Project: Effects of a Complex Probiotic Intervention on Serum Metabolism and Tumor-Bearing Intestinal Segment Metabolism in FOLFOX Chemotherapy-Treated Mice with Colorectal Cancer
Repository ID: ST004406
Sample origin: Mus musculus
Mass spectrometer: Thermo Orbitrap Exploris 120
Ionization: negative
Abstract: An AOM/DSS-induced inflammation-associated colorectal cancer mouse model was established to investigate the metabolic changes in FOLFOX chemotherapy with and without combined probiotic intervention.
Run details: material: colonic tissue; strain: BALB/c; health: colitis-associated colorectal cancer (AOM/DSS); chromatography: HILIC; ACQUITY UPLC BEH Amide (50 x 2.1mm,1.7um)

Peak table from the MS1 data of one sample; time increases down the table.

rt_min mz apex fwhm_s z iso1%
3.04 510.883 2.1e5 5 - -
3.04 377.208 2.0e5 5 - -
3.04 924.692 1.9e5 4 - -
3.04 806.251 1.9e5 4 - -
3.04 638.812 1.8e5 5 - -
3.04 672.793 1.7e5 3 - -
3.04 715.790 1.6e5 3 - -
3.04 855.238 1.5e5 3 - -
3.04 1073.639 1.5e5 4 1 61
3.04 1153.631 1.4e5 3 - -
3.04 212.957 1.3e5 5 - -
3.06 648.850 1.2e6 6 1 18
3.06 159.965 8.2e5 18 - -
3.06 707.771 4.7e5 5 - -
3.06 757.754 3.5e5 6 - -
3.06 554.281 3.3e5 3 - -
3.06 439.084 3.1e5 3 - -
3.06 658.782 3.1e5 7 - -
3.06 739.768 2.9e5 6 - -
3.06 1072.649 2.6e5 3 - -
3.06 639.808 2.5e5 5 - -
3.06 453.894 2.4e5 4 - -
3.06 706.776 2.4e5 5 - -
3.06 202.938 2.4e5 3 - -
3.06 592.831 2.1e5 5 - -
3.06 345.213 2.0e5 4 - -
3.06 329.193 2.0e5 3 - -
3.06 1024.655 1.9e5 5 - -
3.06 1022.662 1.9e5 4 - -
3.06 657.788 1.8e5 6 - -
3.06 640.801 1.6e5 5 - -
3.06 170.969 1.5e5 7 - -
3.06 171.006 1.5e5 5 - -
3.07 87.008 1.1e6 3 - -
3.07 119.016 7.6e5 3 - -
3.07 179.038 6.4e5 3 - -
3.07 268.058 4.7e5 2 - -
3.07 211.082 4.3e5 2 - -
3.07 341.107 3.9e5 6 - -
3.07 708.763 3.3e5 5 - -
